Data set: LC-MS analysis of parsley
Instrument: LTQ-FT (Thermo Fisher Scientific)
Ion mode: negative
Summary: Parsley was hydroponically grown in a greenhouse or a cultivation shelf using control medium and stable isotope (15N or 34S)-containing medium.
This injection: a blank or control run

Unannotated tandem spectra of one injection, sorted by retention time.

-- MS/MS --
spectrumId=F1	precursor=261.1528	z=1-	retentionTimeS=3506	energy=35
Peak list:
> [243.175]=1.00

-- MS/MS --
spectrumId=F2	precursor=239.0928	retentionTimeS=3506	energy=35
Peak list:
> [223.106]=0.41
> [220.940]=0.27
> [195.137]=1.00
> [177.086]=0.18
> [151.049]=0.61
> [82.971]=0.19

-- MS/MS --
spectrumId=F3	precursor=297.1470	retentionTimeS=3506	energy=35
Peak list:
> [281.051]=0.23
> [279.128]=0.60
> [253.141]=0.55
> [250.967]=0.24
> [239.204]=0.12
> [235.191]=0.22
> [233.172]=0.37
> [223.078]=0.16
> [197.135]=1.00
> [183.063]=0.29

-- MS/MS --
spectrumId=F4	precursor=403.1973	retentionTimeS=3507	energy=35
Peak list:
> [385.386]=0.48
> [367.204]=0.26
> [359.179]=0.20
> [356.951]=1.00
> [261.082]=0.15
> [259.062]=0.14
> [254.923]=0.18
> [247.154]=0.39
> [232.926]=0.29
> [173.074]=0.21

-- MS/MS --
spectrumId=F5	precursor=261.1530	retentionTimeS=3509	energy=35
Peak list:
> [245.137]=0.05
> [243.113]=1.00

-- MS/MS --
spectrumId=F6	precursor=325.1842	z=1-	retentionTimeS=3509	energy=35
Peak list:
> [282.265]=0.05
> [262.328]=0.07
> [199.054]=0.12
> [197.969]=0.13
> [184.960]=0.13
> [183.979]=0.36
> [182.999]=1.00
> [170.072]=0.05

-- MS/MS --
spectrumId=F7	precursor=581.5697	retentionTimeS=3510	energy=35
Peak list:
> [563.245]=0.72
> [561.145]=0.97
> [545.399]=0.84
> [538.514]=0.79
> [537.379]=0.80
> [536.046]=0.82
> [535.249]=1.00
> [515.373]=0.86
> [502.005]=0.74
> [396.914]=0.92

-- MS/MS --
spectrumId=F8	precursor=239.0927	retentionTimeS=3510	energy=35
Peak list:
> [223.083]=0.43
> [221.179]=0.28
> [211.140]=0.07
> [195.057]=0.96
> [151.096]=1.00
> [82.976]=0.20

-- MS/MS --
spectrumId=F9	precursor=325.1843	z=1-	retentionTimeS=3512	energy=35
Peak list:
> [308.238]=0.10
> [307.254]=0.04
> [283.128]=0.05
> [282.155]=0.08
> [198.082]=0.15
> [185.005]=0.21
> [184.022]=0.40
> [182.980]=1.00

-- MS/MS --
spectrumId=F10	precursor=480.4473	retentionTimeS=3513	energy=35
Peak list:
> [472.442]=0.78
> [462.659]=0.94
> [445.391]=0.61
> [444.403]=0.18
> [442.239]=0.27
> [434.308]=1.00
> [401.157]=0.22
> [350.117]=0.32
> [304.826]=0.26
> [281.045]=0.80

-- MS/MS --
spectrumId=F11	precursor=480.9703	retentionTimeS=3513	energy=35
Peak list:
> [463.289]=1.00
> [462.112]=0.52
> [445.131]=0.26
> [435.329]=0.81
> [331.182]=0.56
> [281.019]=0.68
> [259.088]=0.30
> [251.314]=0.29
> [232.893]=0.31
> [169.001]=0.32

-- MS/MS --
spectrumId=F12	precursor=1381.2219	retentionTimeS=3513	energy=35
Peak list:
> [1355.799]=1.00

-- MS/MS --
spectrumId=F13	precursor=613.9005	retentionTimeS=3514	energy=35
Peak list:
> [604.414]=0.93
> [593.511]=0.47
> [570.664]=0.59
> [569.552]=1.00
> [568.724]=0.53
> [567.478]=0.87
> [549.900]=0.51
> [519.307]=0.59
> [448.913]=0.66
> [426.285]=0.48

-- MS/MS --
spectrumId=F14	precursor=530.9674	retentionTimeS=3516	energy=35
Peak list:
> [511.951]=0.46
> [496.201]=0.73
> [494.331]=0.82
> [490.816]=0.59
> [485.264]=1.00
> [471.495]=0.50
> [470.177]=0.48
> [429.293]=0.80
> [331.243]=0.66
> [281.002]=0.77

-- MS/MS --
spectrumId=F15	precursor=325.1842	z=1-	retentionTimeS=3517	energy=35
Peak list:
> [308.289]=0.08
> [307.216]=0.04
> [254.160]=0.04
> [199.917]=0.05
> [199.008]=0.05
> [197.940]=0.11
> [185.110]=0.38
> [184.012]=0.30
> [182.983]=1.00

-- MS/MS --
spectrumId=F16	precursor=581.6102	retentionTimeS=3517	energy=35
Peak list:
> [563.222]=0.57
> [561.501]=0.69
> [538.481]=0.29
> [537.578]=0.29
> [535.036]=1.00
> [520.493]=0.37
> [464.495]=0.24
> [456.966]=0.47
> [317.239]=0.27
> [281.056]=0.70

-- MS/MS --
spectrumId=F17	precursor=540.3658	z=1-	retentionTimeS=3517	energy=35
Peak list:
> [521.982]=0.09
> [516.915]=0.06
> [494.298]=0.20
> [492.009]=0.04
> [431.974]=0.06
> [386.930]=0.05
> [367.383]=0.57
> [353.320]=0.20
> [335.168]=0.05
> [325.172]=1.00

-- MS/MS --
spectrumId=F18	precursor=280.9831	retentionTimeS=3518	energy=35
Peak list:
> [265.072]=1.00
> [263.083]=0.59
> [252.989]=0.09
> [239.299]=0.08
> [236.979]=0.27

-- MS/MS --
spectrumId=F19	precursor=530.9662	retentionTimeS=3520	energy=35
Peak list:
> [513.328]=1.00
> [512.197]=0.39
> [487.135]=0.55
> [484.978]=0.63
> [484.111]=0.56
> [471.701]=0.44
> [357.249]=0.47
> [300.877]=0.37
> [280.874]=0.45
> [169.087]=0.53

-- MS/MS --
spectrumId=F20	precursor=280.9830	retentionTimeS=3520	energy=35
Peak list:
> [265.063]=1.00
> [263.100]=0.34
> [253.166]=0.04
> [239.041]=0.05
> [238.019]=0.07
> [237.226]=0.59
> [236.155]=0.04
> [235.178]=0.08
> [223.061]=0.05

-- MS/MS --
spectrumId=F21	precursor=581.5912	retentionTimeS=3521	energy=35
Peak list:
> [563.154]=0.52
> [561.228]=0.57
> [558.540]=0.64
> [538.328]=0.71
> [534.511]=0.71
> [522.102]=0.69
> [521.181]=1.00
> [485.433]=0.58
> [381.256]=0.59
> [331.048]=0.99

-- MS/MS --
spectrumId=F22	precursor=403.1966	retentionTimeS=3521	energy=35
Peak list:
> [385.990]=0.33
> [385.280]=0.58
> [358.121]=0.31
> [357.207]=0.69
> [329.156]=0.36
> [313.090]=0.47
> [306.947]=0.56
> [261.172]=1.00
> [247.279]=0.40
> [187.199]=0.56

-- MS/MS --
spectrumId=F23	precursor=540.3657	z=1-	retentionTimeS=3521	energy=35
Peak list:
> [525.814]=0.05
> [521.828]=0.10
> [517.016]=0.10
> [477.009]=0.07
> [445.946]=0.05
> [393.199]=0.08
> [381.309]=0.07
> [367.301]=0.55
> [353.369]=0.43
> [325.333]=1.00

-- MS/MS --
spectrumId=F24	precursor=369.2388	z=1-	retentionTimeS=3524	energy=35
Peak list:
> [353.156]=0.03
> [351.219]=0.24
> [341.181]=0.03
> [325.219]=0.13
> [323.227]=1.00

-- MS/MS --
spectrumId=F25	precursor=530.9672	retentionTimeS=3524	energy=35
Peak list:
> [513.211]=0.39
> [512.592]=0.23
> [494.755]=0.28
> [485.219]=1.00
> [484.221]=0.48
> [471.505]=0.28
> [468.660]=0.30
> [440.382]=0.42
> [331.313]=0.43
> [280.957]=0.49

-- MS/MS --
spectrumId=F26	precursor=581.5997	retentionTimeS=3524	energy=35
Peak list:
> [563.099]=1.00
> [554.937]=0.21
> [537.235]=0.57
> [535.795]=0.24
> [534.915]=0.60
> [507.137]=0.20
> [489.498]=0.27
> [409.284]=0.22
> [318.773]=0.37
> [289.054]=0.21

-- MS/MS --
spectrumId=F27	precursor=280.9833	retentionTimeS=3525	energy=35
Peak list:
> [265.044]=1.00
> [263.059]=0.93
> [253.168]=0.07
> [244.984]=0.05
> [236.944]=0.68
> [235.897]=0.07
> [234.940]=0.12
> [207.087]=0.04
> [165.039]=0.04
> [97.010]=0.07

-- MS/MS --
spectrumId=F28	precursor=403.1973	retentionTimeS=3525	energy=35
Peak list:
> [385.089]=0.62
> [384.432]=0.58
> [367.331]=0.27
> [357.057]=0.65
> [353.275]=0.30
> [345.082]=0.28
> [343.971]=0.32
> [261.188]=1.00
> [187.133]=0.89
> [159.158]=0.26

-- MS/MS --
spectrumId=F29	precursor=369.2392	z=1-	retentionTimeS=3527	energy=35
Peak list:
> [352.076]=0.03
> [351.167]=0.19
> [325.184]=0.09
> [323.231]=1.00

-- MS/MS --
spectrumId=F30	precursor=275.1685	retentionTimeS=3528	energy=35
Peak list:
> [259.175]=0.03
> [257.205]=1.00
> [231.076]=0.03

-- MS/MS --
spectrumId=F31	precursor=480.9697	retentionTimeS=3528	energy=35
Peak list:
> [472.054]=0.38
> [437.196]=0.83
> [436.418]=0.45
> [435.014]=0.99
> [429.367]=0.39
> [415.148]=0.43
> [412.665]=0.38
> [388.096]=0.77
> [331.120]=0.64
> [281.066]=1.00

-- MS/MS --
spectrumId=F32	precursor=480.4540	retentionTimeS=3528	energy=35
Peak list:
> [456.847]=0.55
> [444.003]=0.73
> [437.332]=0.65
> [436.303]=0.52
> [435.035]=0.77
> [434.139]=0.65
> [421.027]=0.93
> [406.980]=0.56
> [331.088]=1.00
> [169.106]=0.52

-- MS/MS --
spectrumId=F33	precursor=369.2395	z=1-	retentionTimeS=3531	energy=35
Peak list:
> [352.186]=0.03
> [351.126]=0.24
> [327.071]=0.04
> [325.189]=0.06
> [323.300]=1.00
> [267.115]=0.04

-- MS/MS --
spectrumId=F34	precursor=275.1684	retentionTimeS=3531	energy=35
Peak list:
> [257.242]=1.00
> [254.863]=0.04

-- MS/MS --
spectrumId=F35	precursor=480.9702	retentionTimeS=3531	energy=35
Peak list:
> [478.749]=0.41
> [462.439]=0.41
> [436.676]=0.92
> [435.289]=0.65
> [420.416]=0.76
> [338.284]=0.45
> [331.121]=1.00
> [283.093]=0.45
> [281.166]=0.84
> [219.056]=0.56

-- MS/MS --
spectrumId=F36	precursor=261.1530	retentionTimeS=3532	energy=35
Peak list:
> [245.200]=0.03
> [243.208]=1.00

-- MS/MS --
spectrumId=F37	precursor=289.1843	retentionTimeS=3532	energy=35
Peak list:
> [271.247]=1.00

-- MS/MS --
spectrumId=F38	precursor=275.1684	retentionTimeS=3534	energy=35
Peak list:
> [257.196]=1.00

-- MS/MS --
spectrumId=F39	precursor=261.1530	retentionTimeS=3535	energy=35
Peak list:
> [243.096]=1.00

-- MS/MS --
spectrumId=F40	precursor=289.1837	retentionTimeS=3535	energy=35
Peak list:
> [273.253]=0.04
> [271.193]=1.00
> [245.138]=0.04
> [227.171]=0.03

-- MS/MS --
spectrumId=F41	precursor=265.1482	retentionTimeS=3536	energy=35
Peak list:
> [263.063]=0.14
> [246.805]=0.43
> [245.004]=0.19
> [237.073]=0.30
> [229.018]=0.19
> [223.144]=0.09
> [221.109]=1.00
> [201.071]=0.06
> [197.012]=0.10
> [140.865]=0.08

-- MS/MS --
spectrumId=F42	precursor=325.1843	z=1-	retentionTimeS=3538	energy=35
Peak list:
> [308.266]=0.07
> [281.291]=0.06
> [263.884]=0.04
> [262.213]=0.04
> [199.092]=0.15
> [198.049]=0.11
> [197.097]=0.03
> [185.069]=0.13
> [184.057]=0.29
> [182.986]=1.00

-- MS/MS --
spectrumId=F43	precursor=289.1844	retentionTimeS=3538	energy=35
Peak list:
> [271.229]=1.00

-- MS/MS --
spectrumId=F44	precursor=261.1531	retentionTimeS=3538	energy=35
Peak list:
> [245.189]=0.04
> [243.152]=1.00

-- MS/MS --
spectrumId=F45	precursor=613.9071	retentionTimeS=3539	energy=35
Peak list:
> [596.586]=0.59
> [595.773]=1.00
> [568.411]=0.44
> [567.604]=0.69
> [526.377]=0.69
> [502.285]=0.50
> [499.996]=0.64
> [411.998]=0.46
> [315.192]=0.40
> [243.106]=0.40

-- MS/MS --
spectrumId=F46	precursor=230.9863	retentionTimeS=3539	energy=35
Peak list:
> [214.954]=0.07
> [213.076]=1.00
> [203.089]=0.11
> [195.109]=0.06
> [187.003]=0.27
> [185.121]=0.39
> [176.857]=0.06
> [171.067]=0.18
> [158.945]=0.08
> [112.950]=0.06

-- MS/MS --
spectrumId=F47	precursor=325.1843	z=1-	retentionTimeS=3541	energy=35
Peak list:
> [308.370]=0.05
> [282.022]=0.04
> [261.160]=0.06
> [240.130]=0.04
> [199.098]=0.08
> [197.881]=0.18
> [185.049]=0.22
> [183.998]=0.40
> [182.955]=1.00
> [169.932]=0.04

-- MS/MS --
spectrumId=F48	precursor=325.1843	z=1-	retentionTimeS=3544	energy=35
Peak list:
> [310.703]=0.04
> [308.286]=0.07
> [239.226]=0.05
> [200.172]=0.04
> [199.050]=0.07
> [198.013]=0.18
> [185.098]=0.18
> [184.139]=0.62
> [183.091]=1.00
> [170.091]=0.05

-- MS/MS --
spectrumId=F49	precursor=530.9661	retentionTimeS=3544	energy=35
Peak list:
> [521.349]=0.85
> [512.110]=0.46
> [486.464]=0.66
> [485.355]=0.70
> [484.662]=0.62
> [473.310]=0.51
> [471.006]=0.34
> [331.181]=1.00
> [281.230]=0.86
> [168.893]=0.40

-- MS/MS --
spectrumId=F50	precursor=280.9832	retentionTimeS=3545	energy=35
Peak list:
> [264.995]=1.00
> [263.148]=0.77
> [255.103]=0.03
> [239.147]=0.04
> [237.146]=0.57
> [236.038]=0.06
> [223.908]=0.04
> [218.137]=0.05
> [192.875]=0.04
> [174.990]=0.05

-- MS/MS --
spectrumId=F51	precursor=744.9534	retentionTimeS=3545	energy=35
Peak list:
> [739.654]=0.07
> [726.799]=0.09
> [722.452]=0.06
> [699.893]=0.07
> [698.468]=0.04
> [681.018]=1.00
> [508.402]=0.50
> [507.374]=0.24
> [280.101]=0.08
> [227.190]=0.04

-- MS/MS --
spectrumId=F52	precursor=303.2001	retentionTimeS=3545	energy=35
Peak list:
> [285.208]=1.00
> [259.168]=0.05
> [257.017]=0.03

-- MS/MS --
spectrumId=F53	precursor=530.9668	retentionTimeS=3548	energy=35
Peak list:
> [521.998]=0.26
> [516.112]=0.32
> [512.956]=0.23
> [487.231]=0.33
> [485.133]=1.00
> [463.094]=0.23
> [444.964]=0.25
> [335.171]=0.20
> [331.096]=0.62
> [280.986]=0.48

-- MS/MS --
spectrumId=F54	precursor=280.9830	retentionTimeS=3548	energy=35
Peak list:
> [277.271]=0.06
> [265.084]=0.74
> [263.144]=1.00
> [245.130]=0.05
> [237.042]=0.59
> [235.106]=0.15
> [221.124]=0.10
> [195.011]=0.04
> [189.111]=0.05
> [139.110]=0.04

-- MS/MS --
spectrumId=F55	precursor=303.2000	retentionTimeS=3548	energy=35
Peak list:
> [285.230]=1.00
> [267.253]=0.05
> [259.282]=0.04
> [257.100]=0.05
> [241.189]=0.05

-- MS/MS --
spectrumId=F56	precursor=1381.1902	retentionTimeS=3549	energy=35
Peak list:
> [1343.713]=1.00

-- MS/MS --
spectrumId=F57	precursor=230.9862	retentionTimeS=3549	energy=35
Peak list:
> [215.166]=0.13
> [191.158]=0.09
> [187.087]=0.47
> [170.973]=1.00
> [169.096]=0.27
> [158.985]=0.20
> [143.098]=0.52
> [126.879]=0.12
> [106.931]=0.29
> [99.089]=0.10

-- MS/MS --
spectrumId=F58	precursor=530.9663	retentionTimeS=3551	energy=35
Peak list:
> [512.902]=0.61
> [507.931]=0.39
> [486.571]=0.71
> [485.228]=0.56
> [472.504]=0.44
> [438.861]=0.55
> [374.186]=0.35
> [330.937]=1.00
> [281.148]=0.36
> [269.089]=0.59

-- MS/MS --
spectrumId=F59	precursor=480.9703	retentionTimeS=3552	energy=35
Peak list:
> [463.440]=0.51
> [462.373]=1.00
> [447.364]=0.39
> [437.937]=0.36
> [436.741]=0.45
> [435.516]=0.37
> [349.153]=0.49
> [331.099]=0.84
> [244.980]=0.63
> [168.895]=0.76

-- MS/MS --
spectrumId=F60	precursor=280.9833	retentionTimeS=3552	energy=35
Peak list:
> [266.936]=0.04
> [264.954]=1.00
> [263.157]=0.75
> [262.138]=0.06
> [239.031]=0.04
> [237.086]=0.65
> [235.195]=0.07
> [197.045]=0.05
> [194.117]=0.06
> [120.138]=0.04

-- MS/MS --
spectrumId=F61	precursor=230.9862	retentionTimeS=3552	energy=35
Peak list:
> [214.079]=0.11
> [213.179]=1.00
> [211.011]=0.16
> [202.908]=0.13
> [187.077]=0.15
> [184.939]=0.24
> [172.981]=0.13
> [171.163]=0.36
> [166.863]=0.12
> [142.970]=0.20

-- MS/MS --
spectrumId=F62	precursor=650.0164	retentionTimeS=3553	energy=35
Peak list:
> [632.483]=0.37
> [604.538]=0.66
> [603.548]=1.00
> [597.612]=0.24
> [570.366]=0.29
> [562.052]=0.43
> [499.479]=0.79
> [485.425]=0.14
> [449.112]=0.21
> [410.262]=0.39

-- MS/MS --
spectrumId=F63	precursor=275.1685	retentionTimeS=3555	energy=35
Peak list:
> [259.253]=0.04
> [257.197]=1.00

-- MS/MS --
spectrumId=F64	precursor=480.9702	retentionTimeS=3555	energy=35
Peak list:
> [463.495]=0.58
> [461.077]=0.44
> [436.389]=0.46
> [435.501]=0.36
> [423.188]=0.37
> [419.442]=0.46
> [412.961]=0.60
> [331.065]=0.79
> [281.179]=1.00
> [168.972]=0.50

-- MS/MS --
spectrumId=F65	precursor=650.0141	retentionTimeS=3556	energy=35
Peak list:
> [632.237]=0.70
> [631.496]=0.97
> [620.851]=0.51
> [605.968]=0.44
> [602.356]=0.66
> [561.083]=0.77
> [503.571]=0.56
> [477.489]=1.00
> [469.836]=0.58
> [284.264]=0.95

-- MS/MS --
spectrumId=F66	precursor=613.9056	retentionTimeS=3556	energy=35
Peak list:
> [596.423]=0.26
> [595.801]=0.28
> [595.172]=0.21
> [594.044]=1.00
> [574.365]=0.25
> [570.491]=0.25
> [569.365]=0.47
> [540.937]=0.24
> [525.107]=0.26
> [397.126]=0.27

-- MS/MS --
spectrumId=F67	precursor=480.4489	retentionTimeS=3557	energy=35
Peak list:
> [462.271]=0.24
> [461.364]=0.57
> [442.063]=0.68
> [437.116]=0.79
> [434.048]=1.00
> [422.367]=0.71
> [420.269]=0.39
> [331.173]=0.26
> [280.940]=0.54
> [168.914]=0.48

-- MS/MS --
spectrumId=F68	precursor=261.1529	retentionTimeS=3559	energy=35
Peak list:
> [243.122]=1.00

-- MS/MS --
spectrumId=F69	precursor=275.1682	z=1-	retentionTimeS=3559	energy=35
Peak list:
> [257.182]=1.00
> [231.013]=0.04

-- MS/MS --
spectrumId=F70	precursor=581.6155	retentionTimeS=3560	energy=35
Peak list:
> [558.890]=0.50
> [545.172]=1.00
> [543.175]=0.49
> [541.423]=0.38
> [538.562]=0.48
> [537.847]=0.64
> [535.737]=0.41
> [493.022]=0.65
> [355.322]=0.56
> [281.067]=0.60

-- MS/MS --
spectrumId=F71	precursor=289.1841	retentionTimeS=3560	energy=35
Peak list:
> [273.215]=0.03
> [271.269]=1.00

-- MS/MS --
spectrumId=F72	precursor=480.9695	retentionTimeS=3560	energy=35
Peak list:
> [472.256]=0.33
> [462.986]=0.70
> [437.690]=0.24
> [436.981]=1.00
> [435.222]=0.47
> [423.350]=0.20
> [330.892]=0.43
> [281.145]=0.72
> [245.071]=0.22
> [169.058]=0.27

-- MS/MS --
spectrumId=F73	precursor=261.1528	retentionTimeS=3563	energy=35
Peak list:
> [243.154]=1.00

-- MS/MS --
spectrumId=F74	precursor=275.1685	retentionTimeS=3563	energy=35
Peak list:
> [257.178]=1.00

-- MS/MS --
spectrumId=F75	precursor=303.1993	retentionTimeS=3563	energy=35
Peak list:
> [285.279]=1.00
> [267.167]=0.03

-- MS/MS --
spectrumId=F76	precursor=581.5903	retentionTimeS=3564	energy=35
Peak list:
> [563.168]=1.00
> [550.980]=0.26
> [545.078]=0.36
> [536.369]=0.19
> [535.183]=0.39
> [531.280]=0.22
> [487.329]=0.20
> [486.147]=0.19
> [451.311]=0.22
> [331.194]=0.49

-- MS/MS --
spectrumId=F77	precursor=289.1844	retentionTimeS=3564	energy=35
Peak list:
> [271.165]=1.00

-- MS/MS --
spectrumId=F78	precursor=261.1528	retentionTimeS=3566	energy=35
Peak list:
> [243.241]=1.00

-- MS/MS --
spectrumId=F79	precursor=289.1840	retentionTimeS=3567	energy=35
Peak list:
> [271.231]=1.00

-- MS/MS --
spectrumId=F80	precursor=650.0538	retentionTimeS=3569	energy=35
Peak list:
> [632.338]=0.43
> [631.505]=0.37
> [627.229]=0.60
> [604.191]=1.00
> [603.319]=0.56
> [590.583]=0.83
> [568.459]=0.33
> [534.982]=0.70
> [504.390]=0.38
> [493.184]=0.34

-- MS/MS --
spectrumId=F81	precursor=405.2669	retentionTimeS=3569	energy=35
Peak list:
> [389.098]=0.12
> [387.258]=0.68
> [378.844]=0.07
> [369.188]=0.14
> [359.161]=1.00
> [343.695]=0.11
> [341.261]=0.20
> [234.994]=0.06
> [233.251]=0.14
> [180.931]=0.13

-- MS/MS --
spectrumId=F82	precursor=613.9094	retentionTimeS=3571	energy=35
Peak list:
> [609.833]=0.23
> [595.479]=1.00
> [593.452]=0.45
> [570.674]=0.33
> [568.282]=0.14
> [567.436]=0.23
> [539.928]=0.17
> [452.324]=0.14
> [413.101]=0.13
> [357.170]=0.23

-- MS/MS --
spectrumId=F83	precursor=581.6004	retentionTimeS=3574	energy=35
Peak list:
> [563.273]=0.95
> [545.191]=0.87
> [538.567]=0.64
> [537.566]=0.73
> [535.081]=0.52
> [513.568]=1.00
> [501.581]=0.79
> [408.936]=0.52
> [381.082]=0.83
> [281.092]=0.79

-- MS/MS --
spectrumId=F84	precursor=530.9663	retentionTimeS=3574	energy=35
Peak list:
> [513.554]=0.28
> [512.817]=0.46
> [511.078]=0.26
> [503.148]=0.37
> [492.064]=0.22
> [491.259]=0.19
> [485.101]=0.57
> [331.272]=0.28
> [281.092]=1.00
> [219.172]=0.23

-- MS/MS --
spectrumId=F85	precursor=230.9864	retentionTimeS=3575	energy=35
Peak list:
> [213.108]=1.00
> [203.183]=0.24
> [189.142]=0.24
> [187.102]=0.44
> [184.993]=0.26
> [171.012]=0.12
> [168.906]=0.18
> [166.977]=0.12
> [138.984]=0.13
> [86.975]=0.28

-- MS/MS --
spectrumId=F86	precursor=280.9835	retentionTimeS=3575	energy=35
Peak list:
> [276.705]=0.03
> [265.033]=1.00
> [263.172]=0.81
> [261.004]=0.04
> [244.780]=0.05
> [237.201]=0.58
> [235.079]=0.11
> [217.158]=0.04
> [212.871]=0.03
> [96.972]=0.04

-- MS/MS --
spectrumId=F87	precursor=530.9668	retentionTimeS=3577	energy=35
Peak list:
> [513.492]=0.39
> [512.525]=0.97
> [494.028]=0.81
> [486.509]=0.32
> [485.163]=1.00
> [471.390]=0.31
> [403.362]=0.35
> [381.130]=0.65
> [316.324]=0.32
> [169.141]=0.29

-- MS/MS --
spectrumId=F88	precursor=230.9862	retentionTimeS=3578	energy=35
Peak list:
> [213.154]=1.00
> [211.165]=0.04
> [186.921]=0.16
> [177.014]=0.03
> [171.122]=0.58
> [169.075]=0.26
> [162.963]=0.06
> [159.104]=0.10
> [143.060]=0.07
> [127.013]=0.04

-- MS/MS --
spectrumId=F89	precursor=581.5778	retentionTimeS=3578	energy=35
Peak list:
> [563.949]=0.62
> [563.208]=0.90
> [537.249]=1.00
> [536.016]=0.40
> [535.240]=0.52
> [534.159]=0.72
> [523.642]=0.54
> [513.365]=0.39
> [484.909]=0.43
> [379.316]=0.40

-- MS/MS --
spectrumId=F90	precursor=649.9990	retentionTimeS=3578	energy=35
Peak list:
> [632.514]=0.16
> [631.587]=0.40
> [604.606]=0.40
> [603.563]=1.00
> [590.850]=0.18
> [588.326]=0.12
> [587.448]=0.12
> [577.923]=0.10
> [474.141]=0.12
> [411.214]=0.10

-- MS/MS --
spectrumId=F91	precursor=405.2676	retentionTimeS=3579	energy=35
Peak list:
> [387.422]=0.22
> [385.155]=0.08
> [362.809]=0.06
> [362.103]=0.07
> [358.984]=1.00
> [347.361]=0.05
> [343.244]=0.05
> [336.839]=0.06
> [298.070]=0.12
> [280.995]=0.06

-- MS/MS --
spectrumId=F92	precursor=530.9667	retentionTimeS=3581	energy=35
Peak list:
> [513.219]=0.65
> [512.481]=1.00
> [503.517]=0.21
> [491.223]=0.27
> [487.151]=0.38
> [484.696]=0.37
> [463.486]=0.21
> [434.387]=0.64
> [330.935]=0.38
> [169.076]=0.23

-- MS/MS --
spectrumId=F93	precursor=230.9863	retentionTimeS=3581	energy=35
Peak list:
> [213.075]=1.00
> [187.085]=0.09
> [169.135]=0.25
> [167.919]=0.11
> [165.017]=0.11
> [143.066]=0.25
> [94.912]=0.09
> [92.951]=0.10
> [74.945]=0.13

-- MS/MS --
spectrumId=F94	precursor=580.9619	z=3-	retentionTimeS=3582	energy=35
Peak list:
> [563.313]=0.21
> [537.401]=0.46
> [535.502]=0.31
> [534.820]=1.00
> [513.116]=0.22
> [507.407]=0.26
> [449.286]=0.18
> [385.192]=0.16
> [370.968]=0.19
> [281.093]=0.15

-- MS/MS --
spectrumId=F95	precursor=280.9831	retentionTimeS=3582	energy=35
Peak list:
> [265.130]=1.00
> [263.020]=0.37
> [261.026]=0.10
> [239.062]=0.05
> [237.106]=0.32
> [235.042]=0.06
> [194.942]=0.07
> [193.109]=0.05

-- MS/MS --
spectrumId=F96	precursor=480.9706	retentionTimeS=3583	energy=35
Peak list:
> [463.132]=0.71
> [462.327]=0.30
> [444.241]=0.45
> [443.205]=0.37
> [437.146]=1.00
> [435.378]=0.48
> [434.519]=0.87
> [380.850]=0.25
> [331.067]=0.31
> [281.163]=0.43

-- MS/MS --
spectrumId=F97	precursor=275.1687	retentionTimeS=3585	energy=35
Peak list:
> [259.268]=0.04
> [257.241]=1.00

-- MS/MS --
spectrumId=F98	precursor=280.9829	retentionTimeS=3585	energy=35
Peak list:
> [265.152]=1.00
> [263.059]=0.99
> [254.223]=0.04
> [244.950]=0.08
> [237.898]=0.07
> [237.063]=0.41
> [235.071]=0.07
> [220.152]=0.03
> [212.889]=0.04
> [209.174]=0.03

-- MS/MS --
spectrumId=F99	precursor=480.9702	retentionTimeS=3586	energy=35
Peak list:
> [462.901]=0.85
> [439.170]=0.68
> [437.210]=0.73
> [435.084]=1.00
> [382.081]=0.64
> [379.273]=0.29
> [281.037]=0.46
> [185.074]=0.36
> [169.083]=0.51
> [152.999]=0.32

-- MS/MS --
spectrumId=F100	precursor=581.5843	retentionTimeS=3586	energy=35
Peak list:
> [563.650]=0.67
> [549.143]=0.89
> [535.402]=0.95
> [526.801]=0.85
> [521.161]=0.56
> [507.078]=1.00
> [501.274]=0.69
> [474.005]=0.83
> [394.437]=0.80
> [330.988]=0.85

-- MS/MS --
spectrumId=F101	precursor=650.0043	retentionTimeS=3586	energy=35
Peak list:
> [632.564]=0.44
> [631.649]=0.89
> [606.231]=0.37
> [604.382]=1.00
> [583.830]=0.49
> [578.735]=0.45
> [561.917]=0.33
> [519.459]=0.30
> [434.248]=0.43
> [320.235]=0.33

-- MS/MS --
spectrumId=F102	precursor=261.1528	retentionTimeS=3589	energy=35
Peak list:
> [243.159]=1.00

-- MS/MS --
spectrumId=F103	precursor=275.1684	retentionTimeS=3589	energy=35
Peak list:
> [257.226]=1.00
> [230.858]=0.03

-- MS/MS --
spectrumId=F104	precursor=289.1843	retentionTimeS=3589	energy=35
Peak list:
> [273.204]=0.05
> [271.265]=1.00
> [245.220]=0.06

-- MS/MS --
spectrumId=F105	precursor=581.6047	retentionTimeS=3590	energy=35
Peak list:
> [577.329]=0.70
> [562.634]=0.38
> [535.128]=0.82
> [529.697]=0.51
> [513.887]=0.94
> [494.321]=0.38
> [461.691]=0.54
> [358.872]=0.64
> [330.984]=1.00
> [319.014]=0.58

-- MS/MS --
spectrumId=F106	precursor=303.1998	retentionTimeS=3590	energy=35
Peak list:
> [285.318]=1.00
> [284.692]=0.05
> [267.246]=0.08
> [241.078]=0.04

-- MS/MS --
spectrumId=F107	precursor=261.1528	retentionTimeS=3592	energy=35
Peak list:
> [243.111]=1.00

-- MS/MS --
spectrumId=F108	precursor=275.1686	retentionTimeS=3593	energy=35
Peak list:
> [259.122]=0.03
> [257.176]=1.00

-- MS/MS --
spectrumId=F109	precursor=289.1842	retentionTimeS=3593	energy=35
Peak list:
> [273.207]=0.03
> [271.213]=1.00
> [227.250]=0.04

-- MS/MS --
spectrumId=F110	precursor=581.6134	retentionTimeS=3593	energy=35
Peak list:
> [573.159]=0.48
> [566.677]=0.57
> [564.358]=0.46
> [563.049]=0.64
> [552.368]=0.71
> [543.356]=1.00
> [535.249]=0.76
> [523.188]=0.75
> [380.980]=0.67
> [280.884]=0.41

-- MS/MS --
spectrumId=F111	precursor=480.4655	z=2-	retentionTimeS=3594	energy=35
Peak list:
> [463.277]=0.52
> [445.075]=0.38
> [437.377]=0.52
> [435.040]=0.52
> [412.926]=0.56
> [385.324]=0.29
> [335.126]=0.43
> [331.059]=0.37
> [301.803]=0.35
> [280.946]=1.00

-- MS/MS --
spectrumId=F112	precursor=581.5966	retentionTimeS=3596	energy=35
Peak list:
> [538.128]=1.00
> [535.457]=0.54
> [534.813]=0.26
> [523.117]=0.47
> [513.013]=0.49
> [501.472]=0.87
> [485.191]=0.55
> [451.357]=0.45
> [280.871]=0.46
> [169.020]=0.34

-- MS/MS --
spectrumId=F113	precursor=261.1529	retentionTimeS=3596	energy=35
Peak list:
> [243.250]=1.00

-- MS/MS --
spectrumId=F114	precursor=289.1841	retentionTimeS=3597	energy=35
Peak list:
> [271.300]=1.00
> [245.330]=0.04

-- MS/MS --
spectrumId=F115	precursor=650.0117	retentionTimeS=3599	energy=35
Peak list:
> [632.358]=0.13
> [619.705]=0.12
> [604.366]=1.00
> [603.465]=0.52
> [591.355]=0.12
> [524.683]=0.22
> [509.257]=0.16
> [459.705]=0.11
> [359.971]=0.13
> [254.102]=0.35

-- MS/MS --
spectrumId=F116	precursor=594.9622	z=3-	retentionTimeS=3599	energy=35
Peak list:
> [577.446]=0.06
> [575.697]=0.15
> [574.922]=0.05
> [550.884]=0.07
> [549.408]=0.07
> [548.779]=0.08
> [531.099]=1.00
> [320.493]=0.06
> [242.298]=0.06
> [195.313]=0.06

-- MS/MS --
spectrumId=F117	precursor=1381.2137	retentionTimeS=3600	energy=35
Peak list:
> [1334.706]=0.43
> [1249.000]=1.00

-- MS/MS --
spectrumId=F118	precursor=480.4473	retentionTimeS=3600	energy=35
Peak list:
> [462.323]=0.42
> [452.277]=0.40
> [444.131]=0.76
> [441.134]=0.37
> [438.267]=0.53
> [434.153]=1.00
> [399.877]=0.35
> [331.151]=0.41
> [281.020]=0.44
> [169.147]=0.29
